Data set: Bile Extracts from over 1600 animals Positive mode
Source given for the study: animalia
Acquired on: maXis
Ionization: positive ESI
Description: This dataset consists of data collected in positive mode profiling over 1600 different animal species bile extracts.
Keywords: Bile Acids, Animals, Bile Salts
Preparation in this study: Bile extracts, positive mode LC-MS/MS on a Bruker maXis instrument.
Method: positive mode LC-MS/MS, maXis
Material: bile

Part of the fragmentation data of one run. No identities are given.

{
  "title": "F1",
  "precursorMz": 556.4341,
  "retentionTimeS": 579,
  "msms": [[96.0429,2],[114.0596,3],[128.0719,56],[129.0826,2],[137.1024,2],[158.9627,5],[165.0921,100],[166.0951,13],[179.0984,2],[200.9628,2],[205.1174,3],[206.1278,2],[216.9230,6],[218.9160,3],[226.9507,8]]
}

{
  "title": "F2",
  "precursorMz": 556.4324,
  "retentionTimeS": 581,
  "msms": [[114.0573,6],[128.0429,4],[128.0707,65],[129.0649,4],[129.0782,4],[137.1005,5],[151.1450,3],[158.9652,18],[160.9411,2],[165.0543,5],[165.0909,100],[166.0964,15],[200.9502,3],[205.1221,5],[206.1270,3],[216.9233,11],[218.9117,5],[226.9531,18],[227.9571,3],[415.3572,2],[553.4285,6],[554.4309,7]]
}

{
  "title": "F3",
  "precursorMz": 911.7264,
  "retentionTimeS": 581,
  "msms": [[195.1296,6],[216.9160,7],[226.9545,18],[294.9407,6],[335.1827,7],[335.2162,6],[347.2314,6],[404.9140,9],[614.4731,6],[616.5069,6],[630.4946,8],[631.4640,6],[658.5237,6],[841.5337,9],[841.6583,8],[841.7032,9],[842.5118,7],[842.6223,6],[842.6838,7],[843.6757,8],[909.7162,34],[911.7275,100]]
}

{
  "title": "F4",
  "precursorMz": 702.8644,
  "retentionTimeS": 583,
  "msms": [[137.9971,2],[158.9672,16],[200.9511,6],[226.9532,100],[294.8945,2],[294.9394,3],[362.9249,6],[430.9041,3],[564.5029,3],[565.4670,3],[569.4316,3],[699.5148,2],[700.5077,2]]
}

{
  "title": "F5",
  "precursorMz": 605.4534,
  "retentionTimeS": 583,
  "msms": [[193.0872,10],[193.1205,100],[194.1194,5],[200.9544,44],[226.9565,4],[237.0751,8],[237.1135,21],[238.1144,6],[279.1246,4],[303.0090,4],[336.9259,3],[399.1889,3],[602.3950,4],[603.3298,4],[603.3988,9],[603.4979,55],[605.4621,30]]
}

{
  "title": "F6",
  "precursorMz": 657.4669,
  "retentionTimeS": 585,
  "msms": [[158.9646,11],[175.0641,4],[216.9098,5],[216.9256,7],[226.9523,7],[327.2095,5],[418.9314,4],[419.3161,10],[464.3170,4],[589.3580,8],[589.4817,100],[590.4812,35],[591.4830,12],[636.5479,5],[637.3386,4],[654.5042,12],[654.5451,13],[655.3737,5],[655.5409,32]]
}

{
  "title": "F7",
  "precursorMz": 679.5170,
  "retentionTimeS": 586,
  "msms": [[111.0451,5],[135.0047,10],[200.9506,41],[203.0122,6],[216.9223,7],[226.9549,5],[270.9793,12],[308.1918,5],[336.9220,5],[411.2296,5],[443.2770,5],[615.4946,10],[648.4963,5],[649.4857,6],[677.5256,6],[679.5251,100]]
}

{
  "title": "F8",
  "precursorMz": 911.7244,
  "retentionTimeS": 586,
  "msms": [[158.9634,10],[216.9226,25],[226.9543,30],[247.1685,11],[319.2191,11],[333.2100,9],[335.2032,10],[336.9273,7],[472.9092,7],[613.4850,8],[615.4809,7],[629.4695,7],[653.4790,7],[654.5077,7],[655.4704,7],[841.5457,10],[841.6754,10],[842.6971,9],[909.5864,12],[909.6650,10],[909.7192,18],[911.7310,100]]
}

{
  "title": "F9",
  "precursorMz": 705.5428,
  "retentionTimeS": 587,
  "msms": [[109.1033,3],[158.9669,11],[200.9562,6],[226.9526,39],[227.9517,6],[301.2058,3],[362.9453,3],[439.2037,3],[495.2751,15],[496.2605,4],[551.3257,14],[552.3423,6],[590.4676,4],[607.3884,16],[608.3974,6],[663.3746,3],[663.4531,13],[664.4495,4],[702.6035,5],[703.5304,3],[703.6075,6],[705.5401,100]]
}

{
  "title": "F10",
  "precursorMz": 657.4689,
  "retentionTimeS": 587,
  "msms": [[216.9173,7],[226.9479,10],[273.1829,6],[291.1446,5],[301.2071,4],[347.1945,5],[419.3089,14],[420.3048,6],[589.2535,4],[589.3276,5],[589.4781,100],[590.4853,42],[591.4626,6],[591.5061,5],[655.4077,4],[655.4548,7],[655.5156,19]]
}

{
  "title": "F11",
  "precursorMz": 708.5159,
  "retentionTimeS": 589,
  "msms": [[439.1768,10],[439.2117,17],[440.2023,11],[495.2660,100],[496.1812,11],[496.2357,12],[496.2698,36],[551.2304,15],[551.2875,29],[551.3345,69],[552.3307,27],[553.3241,13],[607.3094,15],[607.3855,49],[608.3772,26],[663.3585,10],[663.4237,17],[663.4604,23],[664.4519,16],[705.5054,31],[705.5507,58],[706.5430,51]]
}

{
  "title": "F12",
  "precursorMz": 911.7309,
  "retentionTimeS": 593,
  "msms": [[158.9660,7],[200.9572,8],[206.8955,8],[226.9483,30],[243.9225,7],[294.9441,7],[319.2347,8],[335.2311,14],[615.4557,7],[615.5108,7],[655.4641,10],[655.5120,8],[656.4562,8],[657.5123,8],[683.5435,7],[841.6878,16],[842.5407,9],[843.5925,8],[909.5807,10],[909.6604,13],[909.7289,41],[911.7347,100]]
}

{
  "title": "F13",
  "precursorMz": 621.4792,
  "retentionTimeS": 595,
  "msms": [[200.9398,16],[216.9275,20],[226.9441,23],[331.9535,16],[337.2063,17],[373.9703,16],[393.9799,20],[395.9702,14],[455.9899,24],[457.9770,17],[475.9815,19],[477.9880,26],[540.0026,99],[541.0120,21],[558.0117,32],[589.3835,40],[589.4568,100],[590.4591,34],[618.4898,17],[619.4276,25],[619.5129,18],[621.4863,84]]
}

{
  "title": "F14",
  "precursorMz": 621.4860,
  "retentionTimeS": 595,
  "msms": [[158.9649,39],[206.9628,15],[216.9066,22],[216.9293,22],[226.9538,43],[269.9317,14],[352.6794,15],[413.9756,18],[455.9861,20],[477.9836,42],[478.9649,14],[539.9327,17],[540.0081,100],[558.0095,45],[589.3459,17],[589.3687,19],[589.4540,73],[590.4665,66],[591.4448,22],[592.4778,18],[619.5026,16],[621.4832,52]]
}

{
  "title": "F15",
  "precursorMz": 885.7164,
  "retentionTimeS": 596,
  "msms": [[158.9631,40],[159.9713,6],[216.9271,10],[226.9516,100],[270.9786,7],[294.9148,7],[311.9258,6],[333.2094,9],[337.2295,8],[344.8661,7],[351.2501,9],[496.1410,7],[599.4489,9],[615.4873,10],[617.4875,8],[687.5423,6],[754.6320,7],[882.5731,6],[882.6873,15],[883.6516,12],[883.7076,20],[885.7089,45]]
}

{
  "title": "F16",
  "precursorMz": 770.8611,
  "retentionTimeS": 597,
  "msms": [[158.9654,18],[208.1909,3],[226.9512,100],[294.9309,10],[298.9641,4],[362.9238,8],[424.9456,3],[430.8729,3],[430.9177,4],[701.6143,19],[702.5956,9]]
}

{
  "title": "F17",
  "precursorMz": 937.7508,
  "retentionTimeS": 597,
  "msms": [[158.9652,13],[179.8896,5],[200.9508,5],[218.8976,5],[226.9545,57],[252.8797,4],[273.0912,7],[294.9241,7],[319.2224,6],[335.2578,5],[336.9225,6],[362.9172,12],[430.9150,11],[487.2304,4],[530.8517,5],[641.4932,9],[653.4734,5],[655.5131,5],[867.7258,9],[871.7062,4],[935.6987,16],[937.7458,100]]
}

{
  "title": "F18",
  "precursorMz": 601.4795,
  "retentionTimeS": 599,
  "msms": [[158.9677,19],[190.9227,10],[200.9494,22],[226.9541,23],[294.9268,5],[362.9296,4],[395.1885,4],[599.4807,5],[601.4825,100]]
}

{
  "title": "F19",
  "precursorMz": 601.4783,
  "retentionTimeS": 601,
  "msms": [[135.0063,4],[158.9618,8],[174.0221,3],[200.9545,18],[226.9241,3],[226.9513,30],[233.0724,4],[260.9244,4],[292.2376,3],[349.2057,4],[599.4189,4],[599.4784,6],[601.4760,100]]
}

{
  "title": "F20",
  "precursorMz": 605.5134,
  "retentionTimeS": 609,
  "msms": [[200.9490,25],[217.1953,5],[226.9511,8],[239.1240,6],[353.2326,4],[603.5157,7],[605.5144,100]]
}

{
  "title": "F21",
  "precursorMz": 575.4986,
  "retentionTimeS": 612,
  "msms": [[200.9293,7],[200.9558,11],[210.0535,5],[216.9290,10],[331.2772,6],[373.1995,6],[442.2978,6],[573.4031,7],[573.5220,16],[575.5049,100]]
}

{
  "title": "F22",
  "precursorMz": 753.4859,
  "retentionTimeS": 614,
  "msms": [[158.9641,10],[218.9275,2],[226.9608,3],[615.4948,2],[617.2940,3],[617.3300,5],[617.3927,8],[617.5112,100],[618.4238,4],[618.5152,44],[619.4062,2],[619.4573,3],[619.5283,11],[620.5312,3]]
}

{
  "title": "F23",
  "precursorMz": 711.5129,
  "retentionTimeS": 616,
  "msms": [[251.7355,2],[327.2395,3],[643.3765,3],[643.5224,100],[644.5292,48],[645.4616,4],[645.5333,15]]
}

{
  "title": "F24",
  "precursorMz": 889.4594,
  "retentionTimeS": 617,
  "msms": [[129.9832,3],[158.9641,52],[159.0965,4],[182.0967,3],[226.9532,100],[227.9567,3],[228.9562,4],[272.1770,3],[294.9334,10],[309.2084,4],[317.2101,4],[324.2231,3],[337.2309,3],[599.3813,3],[617.5118,7],[797.5598,3],[858.6866,3],[885.6498,6],[885.7098,15],[886.6910,8],[886.7320,9],[887.7258,9]]
}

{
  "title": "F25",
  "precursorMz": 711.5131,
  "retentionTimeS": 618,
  "msms": [[327.2302,5],[643.5259,100],[644.3995,3],[644.5284,46],[645.5322,12]]
}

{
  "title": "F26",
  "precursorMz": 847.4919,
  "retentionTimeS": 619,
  "msms": [[158.9659,100],[216.9156,9],[226.9518,87],[251.1544,5],[643.4369,8],[643.5256,44],[644.4684,5],[644.5288,12],[781.6160,5],[843.6855,8],[844.6878,10],[845.6648,9]]
}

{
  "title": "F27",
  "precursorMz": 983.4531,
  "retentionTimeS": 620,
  "msms": [[158.9657,4],[218.9317,2],[226.9499,100],[227.9281,2],[227.9546,3],[228.9636,4],[294.9353,10],[337.0969,2],[362.8270,3],[362.9186,13],[513.0295,2],[643.4922,2],[643.5322,2],[691.1314,2],[727.5870,2],[911.7150,3],[911.7632,3],[913.7265,3],[979.7161,3],[979.7880,3],[980.7565,4],[981.7562,10]]
}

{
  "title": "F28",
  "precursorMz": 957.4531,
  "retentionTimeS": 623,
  "msms": [[115.1120,2],[158.9610,7],[226.9047,4],[226.9519,100],[227.9505,3],[244.9625,2],[270.9677,3],[294.9413,15],[362.9257,10],[406.2920,2],[618.5356,2],[644.5239,3],[645.5664,2],[886.7001,2],[953.6910,3],[953.7579,7],[954.6382,3],[954.6921,3],[954.7512,4],[954.7827,6],[955.6757,3],[955.7870,12]]
}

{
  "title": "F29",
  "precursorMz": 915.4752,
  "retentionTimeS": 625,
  "msms": [[158.9668,39],[159.9727,3],[226.9086,6],[226.9533,100],[227.9613,2],[267.1008,3],[294.9422,10],[336.2268,3],[336.9078,3],[391.2831,2],[643.5184,8],[657.5027,2],[823.6613,2],[911.6570,6],[911.7288,12],[912.7287,7],[913.6361,5],[913.7120,14]]
}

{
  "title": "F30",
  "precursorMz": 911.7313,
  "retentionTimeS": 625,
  "msms": [[158.9647,45],[200.9461,5],[203.1636,4],[218.9092,8],[226.9519,100],[293.2097,4],[294.9360,7],[300.2010,4],[337.2313,13],[431.9075,4],[459.3352,4],[472.8898,4],[472.9193,5],[627.4826,4],[657.5109,6],[771.6124,5],[823.6266,5],[841.6624,6],[909.5735,4],[909.6859,7],[909.7313,12],[911.7313,50]]
}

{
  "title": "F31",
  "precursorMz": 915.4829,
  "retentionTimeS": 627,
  "msms": [[158.9684,6],[226.9527,100],[227.9563,4],[294.9375,20],[338.2450,2],[362.9293,3],[465.1526,2],[472.8808,3],[629.4716,2],[643.4937,4],[643.5392,3],[644.5438,3],[911.7381,9],[912.6807,6],[912.7350,11],[913.5912,2],[913.7394,17]]
}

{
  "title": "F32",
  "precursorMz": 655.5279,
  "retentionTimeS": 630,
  "msms": [[158.9711,6],[216.9132,6],[226.9538,12],[243.9322,5],[381.2135,5],[587.4973,5],[591.4435,4],[595.4828,5],[623.5165,10],[624.5076,5],[655.5195,100]]
}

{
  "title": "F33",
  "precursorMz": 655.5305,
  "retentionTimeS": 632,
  "msms": [[148.8980,4],[158.9545,6],[219.0650,6],[226.9482,9],[258.9034,5],[272.0612,5],[299.1405,4],[591.4489,4],[623.5037,5],[652.5318,5],[652.5699,4],[655.5232,100]]
}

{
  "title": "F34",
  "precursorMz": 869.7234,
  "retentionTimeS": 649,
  "msms": [[158.9639,4],[211.0962,4],[211.2027,5],[226.9501,21],[256.9649,5],[319.2156,3],[321.2318,14],[362.8860,6],[362.9208,5],[430.9117,4],[549.3749,4],[549.4750,3],[571.4541,4],[572.4732,4],[587.4703,11],[613.4686,4],[615.4989,10],[641.4941,5],[641.5239,6],[866.6777,7],[867.7087,12],[869.7202,100]]
}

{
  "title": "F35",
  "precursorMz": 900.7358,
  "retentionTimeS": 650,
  "msms": [[95.0793,13],[226.9512,61],[265.1633,11],[270.9810,10],[287.2112,10],[294.9432,11],[309.1846,11],[323.2150,31],[351.2518,32],[352.2507,12],[430.9237,10],[549.4843,11],[617.4650,11],[618.4804,15],[646.5047,14],[896.6304,11],[896.6919,27],[896.7386,31],[897.6437,17],[897.7158,54],[898.7405,31],[900.7324,100]]
}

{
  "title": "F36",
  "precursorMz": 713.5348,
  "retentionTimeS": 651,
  "msms": [[95.0495,4],[329.2381,6],[336.9844,4],[354.8855,4],[373.2309,4],[376.2191,4],[643.5132,7],[645.5439,100],[646.5431,40],[647.5208,4],[647.5577,7],[711.3942,4]]
}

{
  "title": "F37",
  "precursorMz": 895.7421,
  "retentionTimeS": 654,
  "msms": [[158.9627,7],[226.9508,24],[319.2034,6],[321.2451,10],[322.2442,5],[339.2913,4],[351.2548,15],[575.5109,5],[597.4680,7],[597.5024,5],[613.4174,4],[613.4841,16],[614.4361,6],[614.4867,6],[617.4769,4],[641.4392,6],[641.4913,10],[827.6759,4],[892.7329,8],[893.6249,6],[893.7186,13],[895.7360,100]]
}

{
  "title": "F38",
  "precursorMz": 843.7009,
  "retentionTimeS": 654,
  "msms": [[98.1081,6],[158.9621,6],[195.1021,5],[205.1351,5],[226.9492,12],[285.2476,10],[319.2318,12],[321.2427,16],[501.9857,5],[523.4701,6],[547.4276,6],[585.4349,5],[587.4508,21],[588.4770,9],[613.4321,7],[613.4732,10],[615.4285,5],[615.4898,12],[776.6955,5],[841.5554,7],[841.6968,45],[843.7090,100]]
}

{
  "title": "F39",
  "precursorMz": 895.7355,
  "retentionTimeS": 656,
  "msms": [[95.0907,3],[135.1156,3],[226.9415,9],[263.2442,4],[293.2095,3],[319.2265,3],[321.2358,11],[322.2453,5],[351.2485,4],[420.8669,3],[575.5012,3],[597.4781,4],[613.4764,9],[614.4839,6],[626.5221,3],[641.4714,5],[641.5189,6],[827.5683,4],[828.6807,3],[892.7179,6],[893.6946,15],[895.7435,100]]
}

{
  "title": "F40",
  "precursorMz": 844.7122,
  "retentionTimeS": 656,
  "msms": [[123.1202,13],[226.9520,48],[264.2421,14],[291.1878,24],[293.2054,13],[319.2143,24],[320.2182,13],[321.2321,18],[573.5184,12],[587.4344,21],[587.4634,36],[613.4839,18],[615.4933,19],[616.5107,13],[643.4585,13],[645.5575,19],[841.5779,17],[841.6382,46],[841.6893,75],[842.5864,17],[842.7038,61],[844.7070,100]]
}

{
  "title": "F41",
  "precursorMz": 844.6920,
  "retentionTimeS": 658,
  "msms": [[158.9581,16],[226.9440,26],[227.9554,17],[291.2041,21],[319.2224,37],[320.2178,23],[321.2218,23],[321.2437,23],[362.9102,14],[575.4877,14],[585.3331,17],[585.4482,25],[587.4213,17],[587.4656,55],[588.4400,13],[588.4802,15],[613.4672,15],[614.4849,15],[615.5013,25],[841.6707,100],[842.5680,31],[842.6862,68]]
}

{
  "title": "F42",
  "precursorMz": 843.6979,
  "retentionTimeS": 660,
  "msms": [[226.9447,13],[293.2096,7],[319.2176,14],[321.2039,8],[321.2413,19],[347.2596,6],[437.1791,5],[524.4202,5],[545.4715,6],[559.4368,6],[585.4423,14],[586.4749,6],[587.4670,15],[588.4625,6],[613.4482,7],[614.4905,6],[615.5009,9],[616.4673,6],[841.5404,11],[841.5914,17],[841.6860,75],[843.7056,100]]
}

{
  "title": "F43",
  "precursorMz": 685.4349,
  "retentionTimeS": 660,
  "msms": [[226.9594,10],[275.0894,4],[301.1879,7],[597.5105,4],[619.5293,17],[621.5396,8],[651.5341,11],[653.5348,8],[683.3636,6],[683.5592,62],[685.4312,100]]
}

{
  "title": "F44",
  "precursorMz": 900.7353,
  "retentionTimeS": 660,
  "msms": [[95.0874,13],[226.9568,36],[293.1909,9],[297.9498,9],[323.2177,19],[351.2513,44],[563.5367,12],[614.4800,19],[617.4545,21],[617.4924,14],[645.5100,12],[784.5861,10],[786.6221,10],[829.6602,9],[831.5591,9],[881.7415,12],[896.6022,9],[896.7318,66],[897.6157,14],[897.7407,71],[898.7209,28],[900.7336,100]]
}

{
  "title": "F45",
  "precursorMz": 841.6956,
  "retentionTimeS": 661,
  "msms": [[158.9630,10],[226.9092,7],[226.9508,87],[227.9567,4],[239.2403,5],[291.1976,5],[319.2223,14],[320.2224,5],[321.2411,10],[362.9268,24],[430.9088,13],[559.3804,6],[585.4450,10],[586.4523,6],[587.4542,6],[588.4549,6],[613.4115,4],[613.4850,9],[614.4830,5],[615.4788,10],[839.6519,5],[841.6952,100]]
}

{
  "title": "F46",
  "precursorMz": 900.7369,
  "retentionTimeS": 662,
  "msms": [[158.9699,17],[226.9507,33],[263.1850,11],[319.2296,11],[323.2200,24],[324.2112,15],[351.2461,40],[352.1823,11],[614.4947,15],[615.4446,11],[618.4573,12],[643.4961,12],[645.5071,15],[646.4602,10],[783.6013,12],[896.4592,11],[896.5129,13],[896.7125,50],[896.7571,77],[897.7402,62],[898.7208,31],[900.7374,100]]
}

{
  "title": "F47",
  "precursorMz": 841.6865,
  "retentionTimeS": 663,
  "msms": [[109.1022,8],[158.9651,15],[226.9494,65],[291.1955,8],[293.2202,5],[294.9345,8],[319.2202,27],[320.2301,6],[321.2221,9],[347.2466,5],[362.9274,21],[430.9147,14],[498.8997,7],[523.4754,6],[545.4649,5],[547.4564,5],[585.4365,8],[587.4569,11],[613.4746,7],[615.4758,5],[839.6859,8],[841.6873,100]]
}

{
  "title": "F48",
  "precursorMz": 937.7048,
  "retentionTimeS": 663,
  "msms": [[107.9759,7],[158.9613,8],[226.9468,24],[293.1980,7],[294.9459,6],[319.2211,6],[321.2381,9],[335.2228,11],[363.2211,7],[430.9082,15],[587.4606,7],[613.4811,7],[615.5057,6],[867.6735,17],[867.7124,21],[868.6812,9],[869.6016,9],[869.7204,100],[870.7177,58],[871.6526,22],[871.7280,14],[872.6292,6]]
}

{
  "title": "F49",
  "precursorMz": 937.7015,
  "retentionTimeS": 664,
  "msms": [[158.9680,9],[218.9183,6],[226.9535,31],[321.2438,14],[362.9328,10],[587.4235,7],[587.4488,9],[613.4520,7],[867.6729,21],[868.6706,12],[868.7206,17],[869.5396,14],[869.5949,16],[869.7207,100],[870.6176,11],[870.7178,54],[871.6809,12],[871.7300,22],[872.6896,6],[933.7584,6],[935.7291,11],[937.7100,14]]
}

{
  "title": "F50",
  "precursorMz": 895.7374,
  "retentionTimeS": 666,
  "msms": [[226.9492,6],[293.2031,5],[319.2209,8],[321.1794,2],[321.2386,10],[322.2494,5],[323.2223,3],[575.5032,4],[585.4662,3],[597.4533,3],[613.4810,8],[614.4824,6],[617.4675,2],[625.5121,2],[639.4949,2],[641.5211,4],[827.6615,2],[892.6924,3],[893.4401,2],[893.7116,20],[893.7265,21],[895.7325,100]]
}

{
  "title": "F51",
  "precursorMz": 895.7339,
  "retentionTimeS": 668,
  "msms": [[293.2090,5],[319.2122,7],[321.2353,9],[323.2061,3],[351.2534,4],[573.4730,3],[575.5112,5],[597.4769,3],[611.4433,4],[612.4351,2],[613.4492,8],[613.4816,12],[614.4824,7],[639.4880,2],[641.4401,3],[641.4979,6],[642.5139,2],[891.7061,3],[892.6791,3],[893.5638,3],[893.7192,24],[895.7346,100]]
}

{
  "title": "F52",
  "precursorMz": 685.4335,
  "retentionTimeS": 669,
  "msms": [[198.9588,7],[226.9469,15],[321.1237,10],[321.1659,27],[479.3278,6],[619.5141,18],[682.4984,10],[683.4786,21],[683.5603,50],[685.4366,100]]
}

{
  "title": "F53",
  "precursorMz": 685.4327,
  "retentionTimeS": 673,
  "msms": [[158.9691,9],[226.9504,7],[321.1644,15],[618.5286,5],[682.5663,11],[683.5049,7],[683.5736,13],[685.4411,100]]
}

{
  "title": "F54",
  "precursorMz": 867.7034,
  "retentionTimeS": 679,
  "msms": [[226.9521,16],[291.1898,14],[293.1979,5],[319.2245,22],[320.1865,3],[320.2251,4],[321.2390,4],[549.4865,4],[577.5220,5],[585.4478,15],[586.4583,4],[587.4564,9],[588.4558,3],[599.5211,3],[611.4317,3],[611.4809,5],[612.4672,3],[613.4774,12],[614.4842,5],[615.4857,4],[865.6873,5],[867.7054,100]]
}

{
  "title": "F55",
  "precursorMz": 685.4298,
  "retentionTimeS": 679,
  "msms": [[158.9592,6],[294.9519,5],[319.2007,6],[617.5060,6],[617.5428,7],[682.5931,5],[683.4253,6],[683.4982,13],[683.5667,14],[685.4345,100]]
}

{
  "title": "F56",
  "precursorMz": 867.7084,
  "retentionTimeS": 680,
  "msms": [[226.9535,18],[291.1917,19],[292.1947,4],[293.2062,6],[294.9379,4],[319.2135,15],[320.2329,10],[321.2127,5],[321.2406,8],[549.4768,4],[585.4501,10],[586.4448,6],[587.4554,6],[588.4383,4],[599.4749,4],[611.4584,8],[613.4799,11],[614.4883,6],[615.4655,5],[639.4944,4],[865.6907,5],[867.7029,100]]
}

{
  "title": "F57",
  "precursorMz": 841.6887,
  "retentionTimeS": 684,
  "msms": [[158.9632,11],[226.9508,89],[227.9480,5],[291.1373,4],[291.1904,16],[294.9335,12],[319.2255,21],[320.2338,7],[321.2437,4],[322.2425,3],[358.2531,3],[362.9253,27],[430.9177,11],[524.4694,5],[585.4521,21],[586.4213,3],[586.4595,4],[587.4288,5],[589.4789,4],[613.4719,8],[614.4893,6],[841.6915,100]]
}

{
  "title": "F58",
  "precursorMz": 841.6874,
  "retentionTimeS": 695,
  "msms": [[158.9630,23],[215.1700,5],[226.9112,9],[226.9504,100],[291.1935,16],[292.1875,10],[293.1979,6],[294.9352,13],[301.2070,6],[307.2289,5],[319.2192,17],[320.2167,6],[321.2419,10],[362.9183,23],[363.8912,7],[430.8731,5],[430.9140,14],[585.4092,8],[585.4637,5],[586.4570,9],[613.4524,7],[841.6956,66]]
}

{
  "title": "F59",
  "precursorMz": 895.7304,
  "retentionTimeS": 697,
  "msms": [[140.1126,5],[293.1868,5],[319.2247,25],[320.2175,7],[321.2389,10],[345.2359,8],[352.9015,5],[587.4506,5],[611.4694,16],[612.4766,5],[613.4645,17],[614.4822,10],[626.5405,5],[640.4763,5],[640.5236,6],[755.6384,12],[756.6260,6],[756.6750,11],[893.3940,6],[893.5543,5],[893.7225,64],[895.7257,100]]
}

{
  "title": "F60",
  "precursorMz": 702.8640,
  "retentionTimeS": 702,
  "msms": [[135.0041,2],[158.9641,24],[159.9744,4],[160.9783,2],[226.9518,100],[227.9417,5],[228.9572,2],[237.1421,2],[292.9674,2],[294.9375,7],[362.9277,11],[430.9335,2],[699.5971,2]]
}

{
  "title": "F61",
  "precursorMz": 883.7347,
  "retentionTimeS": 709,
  "msms": [[135.0067,16],[158.9640,11],[200.9572,18],[226.9561,22],[253.0654,10],[270.9519,11],[270.9879,20],[321.2450,22],[322.2429,9],[336.9317,9],[519.3814,11],[601.4803,8],[615.4915,10],[645.4851,7],[645.5278,7],[758.6058,7],[771.5851,11],[771.6268,13],[785.6523,8],[879.6915,8],[881.6982,38],[883.7294,100]]
}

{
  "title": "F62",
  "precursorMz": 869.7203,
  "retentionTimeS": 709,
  "msms": [[158.9668,11],[226.9508,66],[227.9526,7],[243.9439,12],[291.1995,21],[293.2079,6],[294.9296,7],[319.2197,7],[320.2166,6],[362.9382,8],[363.9332,7],[549.4604,7],[585.4356,10],[587.4579,8],[611.4555,9],[614.4561,8],[615.4860,9],[866.5750,7],[866.6861,7],[867.6363,23],[867.7043,100],[869.7156,83]]
}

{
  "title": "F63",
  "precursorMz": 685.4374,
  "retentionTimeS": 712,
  "msms": [[158.9666,9],[266.9858,5],[317.1768,8],[319.1898,14],[683.5997,4],[685.4371,100]]
}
